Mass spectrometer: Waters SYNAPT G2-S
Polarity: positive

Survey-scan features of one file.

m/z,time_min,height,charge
1097.598,6.30,1.6e4,-
945.573,6.30,1.3e4,-
933.162,6.30,1.2e4,-
1050.466,6.30,1.1e4,-
1181.460,6.30,1.1e4,2
1111.908,6.30,1.1e4,3
1169.754,6.30,9.8e3,-
1050.689,6.30,9.5e3,-
945.519,6.30,8.3e3,-
1170.098,6.30,7.7e3,-
995.338,6.30,6.7e3,-
945.676,6.30,6.2e3,-
1050.856,6.30,6.2e3,-
1181.775,6.32,1.1e4,-
982.175,6.34,2.5e3,-
1048.240,6.34,1.3e3,-
935.507,6.37,9.6e3,-
985.439,6.37,2.6e3,-
1040.743,6.37,1.9e3,-
1169.962,6.37,1.4e3,-
1101.975,6.39,1.3e3,-
995.757,6.39,1.2e3,-
1181.713,6.40,2.2e4,-
1170.661,6.40,1.5e4,-
1169.391,6.40,1.3e4,-
1166.645,6.40,1.1e4,-
1169.578,6.40,9.8e3,-
1182.280,6.40,9.2e3,-
1181.401,6.40,6.6e3,-
130.008,6.40,2.7e3,-
1182.155,6.42,1.5e4,-
1183.204,6.42,1.4e4,-
1181.456,6.42,1.3e4,-
945.521,6.44,2.3e3,-
104.009,6.44,1.5e3,-
1050.966,6.46,5.6e3,-
261.110,6.46,1.8e3,-
945.869,6.48,1.4e3,-
936.560,6.48,1.4e3,-
1097.956,6.48,1.2e3,-
1040.468,6.50,2.1e3,-
1170.220,6.50,1.4e3,-
985.545,6.52,8.8e3,-
1181.725,6.52,2.6e3,-
1112.029,6.52,1.6e3,-
935.611,6.54,1.2e3,-
1037.014,6.55,2.1e3,-
1112.101,6.55,1.4e3,-
158.003,6.57,3.0e3,-
1182.102,6.57,1.4e3,-
1040.247,6.60,1.6e3,-
1050.589,6.62,1.4e3,-
995.546,6.69,6.0e3,-
995.446,6.69,5.5e3,-
995.387,6.69,4.8e3,-
106.993,6.99,1.5e3,-
308.208,7.11,1.6e3,1
376.260,7.21,1.3e4,-
230.249,7.34,2.6e4,1
268.264,7.53,5.2e3,-
337.235,7.53,1.5e3,-
307.188,7.59,2.2e3,1
329.317,7.61,3.1e3,-
229.087,7.61,2.6e3,-
354.286,7.64,2.4e4,1
175.133,7.64,1.0e4,-
103.076,7.64,9.5e3,-
359.242,7.64,4.1e3,-
375.216,7.64,1.9e3,-
346.311,7.66,2.0e3,1
350.255,7.70,3.8e3,1
823.316,7.78,2.7e3,-
819.364,7.78,1.3e3,-
304.301,7.85,4.0e4,1
258.280,7.86,1.7e4,1
327.079,7.88,5.3e3,1
347.127,7.90,1.4e3,-
289.154,7.95,1.8e3,-
365.136,7.98,3.9e3,-
296.296,8.10,4.3e3,-
349.163,8.10,2.8e3,-
314.284,8.10,2.4e3,1
399.358,8.10,2.3e3,-
298.347,8.10,1.9e3,-
105.034,8.10,1.7e3,-
365.137,8.11,2.2e4,1
381.110,8.11,2.3e3,1
163.076,8.11,2.2e3,-
335.220,8.13,2.2e3,-
609.381,8.13,1.9e3,-
565.354,8.15,2.0e3,-
269.209,8.15,1.8e3,-
332.332,8.17,1.3e5,1
429.283,8.17,3.5e3,1
212.238,8.17,1.8e3,-
313.235,8.17,1.2e3,-
399.251,8.18,2.0e4,-
421.233,8.18,1.2e4,-
776.538,8.18,3.4e3,1
437.207,8.18,2.9e3,-
405.259,8.18,2.6e3,-
820.562,8.18,1.3e3,1
335.126,8.20,4.3e4,-
473.309,8.20,1.3e4,1
600.432,8.20,1.3e4,1
644.458,8.20,1.2e4,1
489.210,8.20,9.0e3,1
688.485,8.20,8.2e3,1
395.207,8.20,6.3e3,1
732.511,8.20,5.6e3,1
505.184,8.20,4.5e3,1
319.152,8.20,4.3e3,-
489.284,8.20,3.1e3,1
149.024,8.20,3.0e3,-
451.327,8.20,3.0e3,1
352.104,8.20,2.9e3,-
665.387,8.20,1.6e3,1
353.101,8.20,1.3e3,-
467.228,8.20,1.3e3,1
517.335,8.22,1.7e4,1
556.406,8.22,1.0e4,1
495.353,8.22,9.8e3,1
227.201,8.22,7.4e3,1
533.309,8.22,6.1e3,1
512.380,8.22,4.6e3,1
649.414,8.22,1.5e3,1
561.361,8.23,7.8e3,1
539.379,8.23,7.4e3,1
577.335,8.23,4.5e3,1
583.405,8.23,3.5e3,1
605.387,8.23,3.0e3,1
621.361,8.23,2.6e3,1
627.432,8.23,1.6e3,1
314.343,8.27,2.4e3,-
301.141,8.29,8.6e3,1
285.167,8.29,1.3e3,-
332.332,8.30,4.4e5,1
240.269,8.30,9.5e3,1
402.358,8.32,1.6e4,1
283.263,8.32,2.0e3,1
319.285,8.34,1.3e3,-
286.311,8.37,1.8e3,1
286.221,8.38,1.7e3,-
284.332,8.40,5.4e4,1
372.347,8.42,3.8e3,-
363.311,8.42,2.4e3,1
658.473,8.42,2.3e3,-
570.422,8.43,3.4e3,-
614.448,8.43,2.5e3,1
526.395,8.45,4.0e3,-
482.370,8.45,1.9e3,-
326.379,8.47,2.3e4,1
227.201,8.47,7.3e3,1
228.233,8.47,2.3e3,-
407.337,8.47,2.0e3,-
424.362,8.47,1.4e3,1
428.374,8.47,1.4e3,1
575.102,8.49,5.2e3,1
592.129,8.49,4.5e3,-
283.225,8.49,2.5e3,-
598.089,8.49,1.6e3,-
468.390,8.50,3.7e3,1
634.454,8.50,1.7e3,1
512.416,8.52,3.4e3,1
590.427,8.52,2.6e3,1
313.215,8.52,2.0e3,-
546.401,8.54,3.7e3,1
331.225,8.55,3.9e3,-
502.374,8.55,3.0e3,1
556.443,8.55,2.5e3,1
416.374,8.55,2.0e3,-
600.469,8.55,1.9e3,1
458.348,8.55,1.8e3,1
375.251,8.55,1.5e3,1
397.296,8.55,1.5e3,-
441.322,8.55,1.5e3,-
360.363,8.59,2.3e4,1
358.368,8.59,3.8e3,1
309.203,8.61,1.3e3,1
363.251,8.63,2.6e3,1
324.327,8.65,1.3e3,-
297.241,8.69,3.2e3,1
360.363,8.72,9.6e4,1
688.522,8.72,2.5e3,1
268.300,8.72,2.0e3,-
368.259,8.72,1.5e3,1
286.220,8.72,1.5e3,-
732.546,8.72,1.5e3,-
644.494,8.74,4.4e3,1
556.443,8.75,9.3e3,1
600.469,8.75,5.3e3,1
672.528,8.75,1.6e3,-
512.416,8.77,1.5e4,1
495.389,8.77,2.3e3,-
737.264,8.77,1.3e3,1
363.311,8.79,2.2e4,1
430.390,8.79,1.9e4,1
407.337,8.79,1.6e4,1
468.390,8.79,1.1e4,1
297.241,8.79,1.0e4,1
341.267,8.79,6.9e3,1
319.285,8.79,4.8e3,-
451.364,8.79,4.3e3,-
151.097,8.79,3.5e3,-
385.293,8.79,3.3e3,-
357.241,8.79,3.1e3,-
311.295,8.79,2.2e3,1
133.087,8.79,2.1e3,-
195.123,8.79,2.1e3,-
429.320,8.79,2.1e3,-
401.267,8.79,1.9e3,-
445.293,8.79,1.7e3,-
429.261,8.79,1.6e3,-
364.313,8.81,1.6e3,-
369.348,8.84,1.2e3,-
269.100,8.86,3.9e4,1
270.103,8.86,6.2e3,-
428.373,8.86,1.3e3,1
312.363,8.87,8.3e3,1
400.379,8.87,4.0e3,1
427.246,8.90,1.8e3,-
710.505,8.92,1.3e3,-
730.568,8.94,1.3e3,1
161.060,8.95,3.1e3,-
133.065,8.95,1.2e3,-
680.495,8.97,1.5e3,1
790.589,8.97,1.4e3,-
311.256,8.99,8.0e3,1
702.536,8.99,2.4e3,1
746.562,8.99,1.9e3,1
658.510,9.01,3.5e3,1
614.484,9.02,4.6e3,1
864.677,9.02,1.5e3,1
526.432,9.04,5.5e3,1
570.458,9.04,4.5e3,1
256.264,9.04,2.5e3,-
598.629,9.04,2.1e3,1
482.405,9.06,7.4e3,1
421.353,9.06,6.4e3,1
337.235,9.06,5.2e3,-
465.379,9.06,3.4e3,-
438.380,9.06,3.4e3,-
377.326,9.07,8.1e3,1
355.283,9.07,2.9e3,-
333.301,9.07,1.7e3,-
371.256,9.07,1.5e3,-
151.097,9.07,1.3e3,-
788.608,9.09,1.6e3,1
584.477,9.13,1.4e3,1
814.572,9.14,2.2e3,1
388.394,9.17,9.8e3,1
325.272,9.19,2.8e3,-
820.650,9.19,1.7e3,1
788.572,9.21,1.7e3,1
804.604,9.22,2.1e3,-
744.547,9.24,2.8e3,1
760.579,9.24,2.8e3,1
381.277,9.24,2.1e3,-
788.577,9.24,1.8e3,1
716.552,9.26,3.8e3,1
656.494,9.26,3.5e3,1
700.521,9.26,3.4e3,1
846.653,9.26,1.6e3,1
628.501,9.27,5.6e3,1
672.527,9.27,4.2e3,1
858.616,9.27,3.8e3,1
612.468,9.27,2.7e3,1
283.264,9.27,2.7e3,1
902.641,9.27,1.7e3,1
529.371,9.27,1.5e3,-
573.399,9.27,1.3e3,-
568.443,9.27,1.3e3,1
551.416,9.27,1.2e3,-
770.563,9.29,9.6e3,1
814.585,9.29,7.9e3,1
584.473,9.29,7.4e3,1
640.588,9.29,3.2e3,1
595.441,9.29,1.8e3,-
250.179,9.29,1.3e3,-
726.537,9.31,1.2e4,1
540.447,9.31,7.7e3,1
496.422,9.31,5.7e3,1
511.359,9.31,1.5e3,-
732.507,9.31,1.2e3,1
682.510,9.33,1.2e4,1
391.342,9.33,1.1e4,1
638.484,9.33,9.8e3,1
309.279,9.33,6.1e3,1
435.368,9.33,5.5e3,1
555.387,9.33,4.7e3,1
452.395,9.33,4.4e3,-
571.362,9.33,3.0e3,1
703.439,9.33,2.9e3,1
347.317,9.33,2.7e3,-
325.273,9.33,2.7e3,-
369.298,9.33,2.2e3,-
533.406,9.33,2.0e3,-
747.467,9.33,2.0e3,1
665.483,9.33,1.9e3,1
385.272,9.33,1.8e3,-
151.097,9.33,1.7e3,-
687.465,9.33,1.6e3,-
550.432,9.33,1.5e3,-
709.508,9.33,1.2e3,1
594.458,9.34,4.6e3,1
599.415,9.34,4.5e3,-
615.388,9.34,4.0e3,1
659.414,9.34,3.8e3,1
577.432,9.34,3.6e3,1
621.458,9.34,3.3e3,1
643.441,9.34,2.1e3,-
473.306,9.34,1.4e3,-
457.331,9.34,1.4e3,-
397.379,9.36,1.9e3,1
340.394,9.38,2.0e3,-
904.696,9.41,1.5e3,-
792.591,9.44,1.9e4,1
814.573,9.44,5.8e3,1
818.606,9.44,3.4e3,1
950.804,9.44,3.1e3,1
830.548,9.44,2.7e3,1
516.427,9.44,2.0e3,-
544.458,9.44,1.9e3,1
776.625,9.44,1.5e3,1
774.593,9.51,1.3e3,1
730.569,9.53,2.1e3,1
686.542,9.54,2.5e3,-
284.296,9.54,1.9e3,-
598.490,9.56,3.5e3,1
642.517,9.56,3.2e3,-
554.463,9.58,3.4e3,1
510.437,9.59,3.4e3,-
385.236,9.59,1.4e3,-
401.210,9.59,1.2e3,-
405.359,9.61,2.4e3,-
449.384,9.61,1.7e3,-
466.411,9.61,1.6e3,-
689.490,9.61,1.5e3,1
623.453,9.65,2.0e3,1
645.468,9.65,1.4e3,1
601.439,9.66,2.5e3,-
557.411,9.68,1.2e3,-
535.401,9.71,2.1e3,-
972.736,9.71,1.9e3,-
688.486,9.78,2.7e3,1
519.405,9.78,1.8e3,2
885.717,9.78,1.3e3,-
788.610,9.81,1.4e3,-
744.584,9.83,1.5e3,-
700.559,9.85,1.2e3,1
612.505,9.88,2.2e3,-
419.373,9.91,2.6e3,-
626.661,9.91,2.5e3,-
429.241,9.95,5.3e4,1
413.267,9.95,4.3e4,1
149.024,9.95,4.6e3,-
783.575,9.95,1.9e3,-
167.034,9.95,1.3e3,-
393.298,9.98,9.7e3,1
409.272,9.98,5.2e3,-
548.426,9.98,2.3e3,2
548.428,9.99,1.6e3,2
539.913,9.99,1.2e3,2
971.733,10.03,3.0e3,1
521.382,10.03,1.9e3,1
955.760,10.03,1.8e3,1
950.805,10.03,1.8e3,1
929.722,10.03,1.7e3,1
719.522,10.03,1.6e3,1
473.400,10.05,3.9e3,1
511.355,10.05,2.1e3,1
368.426,10.06,6.3e3,1
685.205,10.08,1.9e3,-
686.202,10.08,1.5e3,1
425.411,10.08,1.2e3,1
311.295,10.08,1.2e3,1
684.204,10.10,2.6e3,-
570.598,10.15,2.0e3,1
338.342,10.18,3.1e3,1
577.448,10.20,3.3e3,2
725.521,10.26,1.4e3,1
703.507,10.28,1.8e3,2
681.495,10.30,3.2e3,2
659.482,10.31,4.3e3,2
637.468,10.33,3.7e3,2
420.347,10.33,1.2e3,1
457.272,10.35,1.5e4,-
441.298,10.35,1.1e4,-
459.274,10.35,1.5e3,-
859.607,10.35,1.3e3,1
615.455,10.37,5.1e3,2
593.442,10.38,5.1e3,2
571.429,10.40,4.9e3,2
549.416,10.42,6.0e3,2
540.903,10.42,1.5e3,-
527.402,10.43,3.8e3,2
518.889,10.43,1.5e3,-
458.276,10.45,3.7e3,-
606.468,10.45,3.4e3,2
442.302,10.45,3.1e3,1
